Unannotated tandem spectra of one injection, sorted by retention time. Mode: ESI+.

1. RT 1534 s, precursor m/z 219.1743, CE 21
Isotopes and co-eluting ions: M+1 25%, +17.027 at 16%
92.8864;4
140.9069;5
202.0888;6
219.1743;100

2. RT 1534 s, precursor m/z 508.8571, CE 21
66.0041;94
66.0813;87
187.9406;100
195.2103;93
322.6678;95
394.4200;92
426.4078;96

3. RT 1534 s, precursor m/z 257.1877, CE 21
60.9998;8
113.1242;9
243.0906;9
257.1876;100

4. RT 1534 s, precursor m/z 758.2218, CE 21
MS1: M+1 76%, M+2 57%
90.0535;3
138.1385;3
149.0450;8
167.0553;6
176.0108;4
221.0847;5
225.0428;8
239.0950;9
281.0511;9
295.1036;3
299.0617;39
317.8418;3
341.0171;7
344.9755;5
355.0690;14
359.0292;16
360.0293;3
415.0363;12
429.0883;16
503.1066;14
641.3541;3
758.2209;100

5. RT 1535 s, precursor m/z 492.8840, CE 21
61.0253;21
102.1276;100
117.0102;18
123.0480;21
158.9638;51
161.1702;19
163.0893;21
193.0358;18
220.9356;19
301.3656;19
374.7762;21
492.8808;38

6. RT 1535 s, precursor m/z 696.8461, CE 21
87.0880;69
286.0773;81
308.0810;84
396.7621;100
416.8233;80
474.1511;81
608.3804;85

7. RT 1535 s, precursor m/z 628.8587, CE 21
319.7988;75
328.0328;80
356.9087;100
362.3768;65
407.4496;62
487.7817;69
590.6538;73

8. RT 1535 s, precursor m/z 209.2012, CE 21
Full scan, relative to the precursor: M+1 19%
128.1288;2
149.0237;3
156.8340;2
203.0858;14
209.2011;100

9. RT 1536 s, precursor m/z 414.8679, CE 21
80.9479;100
88.0710;67
119.0852;61
145.1660;65
150.8486;76
167.2114;93
196.8580;65
298.6720;67

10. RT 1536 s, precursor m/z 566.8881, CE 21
106.9909;17
188.7922;17
203.0856;100
231.8230;17
313.2088;18
355.1250;17

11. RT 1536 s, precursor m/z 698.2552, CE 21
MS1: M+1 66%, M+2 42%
98.8856;20
158.9713;18
172.0753;17
183.9505;16
204.9315;18
215.2034;19
221.0843;52
225.0432;30
239.0956;28
281.0515;20
295.1032;27
369.1208;20
372.2101;16
436.0824;16
469.0510;20
504.1514;16
593.7054;18
626.9275;21
698.2531;100

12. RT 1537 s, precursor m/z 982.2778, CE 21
142.9788;17
159.1172;17
203.0855;100
474.5729;18

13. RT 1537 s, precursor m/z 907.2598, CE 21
107.1053;90
114.0077;77
114.9149;79
204.1256;84
220.8315;85
302.6715;92
471.3243;96
684.0671;100

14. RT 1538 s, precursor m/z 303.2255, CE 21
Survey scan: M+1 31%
58.9398;36
80.9297;36
86.9448;30
102.1279;100
124.9765;32
183.0449;30
202.0657;58
248.8808;40
291.0104;32

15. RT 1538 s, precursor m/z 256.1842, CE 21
54.0308;2
87.9040;2
94.1104;2
109.8931;2
122.8679;2
138.1832;2
194.0093;14
256.1841;100

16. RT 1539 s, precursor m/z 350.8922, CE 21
58.4709;67
67.5873;77
74.6761;66
127.1962;63
133.5370;59
185.6278;63
210.7277;63
221.7894;60
256.6404;61
288.2911;54
341.4485;78
350.8924;100

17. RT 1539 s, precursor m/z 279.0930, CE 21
80.9480;18
96.9020;14
121.0310;11
140.9166;11
149.0234;100
155.1278;12
167.0339;21
203.0851;76
251.0708;13
272.3405;13
279.0930;89

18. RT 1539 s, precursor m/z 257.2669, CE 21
55.8938;5
58.9175;5
62.0666;6
72.0498;5
101.9228;6
111.8784;5
120.9503;7
124.9864;5
138.1654;6
209.2204;7
257.2666;100

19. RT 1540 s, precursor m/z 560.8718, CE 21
101.0847;16
158.9640;32
202.0773;100
203.0805;23
211.1775;17
281.9492;16
385.0212;17
390.1749;16
437.8525;17
460.9738;18

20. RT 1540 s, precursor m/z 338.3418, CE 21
59.0750;13
107.9788;14
125.9952;16
202.0781;75
338.3421;100

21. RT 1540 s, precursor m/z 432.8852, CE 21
98.9840;21
202.0775;100
212.1737;15
274.0042;15
332.3410;15
334.9542;15
375.7621;15
378.8333;17
432.8862;19

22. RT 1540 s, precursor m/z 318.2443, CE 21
51.2121;18
62.0438;17
62.4167;16
97.7870;22
202.0775;100
217.2182;24
232.3446;17
258.6266;18
273.5847;19

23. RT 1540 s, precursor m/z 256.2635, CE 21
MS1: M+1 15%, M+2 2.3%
194.0093;10
202.0773;7
203.0822;1
256.2633;100

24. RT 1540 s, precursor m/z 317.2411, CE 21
102.1278;73
202.0779;100
299.1606;25

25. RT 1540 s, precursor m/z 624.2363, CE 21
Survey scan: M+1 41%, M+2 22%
116.1196;17
155.8822;16
171.0829;16
202.0777;100
221.0844;25
239.0948;33
295.1035;20
303.0752;18
341.0911;15
348.3250;15
369.1218;22
507.0734;16
517.3020;18
624.2366;47

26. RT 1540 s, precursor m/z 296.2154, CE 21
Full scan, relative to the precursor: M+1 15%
90.9767;21
124.1668;9
125.1074;25
191.2181;9
202.0775;43
207.1861;48
237.8628;8
245.9043;7
296.2151;100

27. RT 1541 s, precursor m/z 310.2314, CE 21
58.0566;13
72.8778;14
202.0774;100
207.1855;41
281.2567;15
310.2312;97

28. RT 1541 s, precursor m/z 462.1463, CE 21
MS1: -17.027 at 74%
62.0907;17
88.0314;15
202.0775;100
203.0843;16
261.0486;15
421.4843;14

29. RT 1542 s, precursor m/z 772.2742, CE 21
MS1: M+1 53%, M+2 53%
92.9389;26
117.8460;20
202.0784;100
203.0839;31
221.0852;28
273.7354;24
327.2719;24
539.5694;22
772.2761;29

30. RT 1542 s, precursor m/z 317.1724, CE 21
62.0822;18
102.1277;41
142.0220;20
202.0774;100
223.0509;19
265.2425;19
275.2678;20
317.1724;39

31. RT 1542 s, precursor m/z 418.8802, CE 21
82.8670;17
91.9833;13
97.9414;13
122.1321;13
147.9472;12
159.0684;14
202.0777;100
383.8939;14
418.8811;19

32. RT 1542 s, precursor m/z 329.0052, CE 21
67.9516;18
88.0190;15
95.1083;17
97.9331;16
105.0581;16
202.0776;100
203.0833;21
245.7999;15

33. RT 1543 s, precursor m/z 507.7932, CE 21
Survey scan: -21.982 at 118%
63.9478;53
84.9312;64
87.0773;51
140.0703;58
202.0899;100
277.3214;64
332.1552;57
368.1860;53

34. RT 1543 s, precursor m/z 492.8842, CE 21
53.8935;19
54.0460;20
102.1277;100
158.9640;35
249.9633;17
492.8832;30

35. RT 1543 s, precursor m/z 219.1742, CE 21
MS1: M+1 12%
124.0489;6
203.0856;33
219.1743;100

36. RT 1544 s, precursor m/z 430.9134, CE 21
85.0723;16
98.9842;24
158.9641;44
169.0974;18
203.0850;100
208.9524;18

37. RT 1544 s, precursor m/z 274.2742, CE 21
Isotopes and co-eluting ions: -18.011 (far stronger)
52.8082;13
54.1614;11
66.1581;10
112.7023;12
128.1344;9
162.6808;10
164.2166;9
169.4634;11
185.4108;10
274.2740;100

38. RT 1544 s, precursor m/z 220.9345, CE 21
90.9767;100
106.1286;28
188.0436;28

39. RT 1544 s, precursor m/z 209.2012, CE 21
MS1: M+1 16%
58.9981;2
109.9625;2
115.0302;2
203.0854;14
209.2011;100

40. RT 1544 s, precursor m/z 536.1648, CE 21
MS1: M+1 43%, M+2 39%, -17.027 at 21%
71.0827;33
198.0423;36
299.0618;76
438.6519;42
536.1653;100

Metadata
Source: Homo sapiens; human cytomegalovirus
Acquired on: Thermo Orbitrap Exploris 240
Method: positive mode, reversed phase C18
Dose: 100 ug/mL
Treatment: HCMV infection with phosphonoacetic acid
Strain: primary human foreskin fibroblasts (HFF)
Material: cultured primary fibroblast cells
Time: 72 hours post infection
Study: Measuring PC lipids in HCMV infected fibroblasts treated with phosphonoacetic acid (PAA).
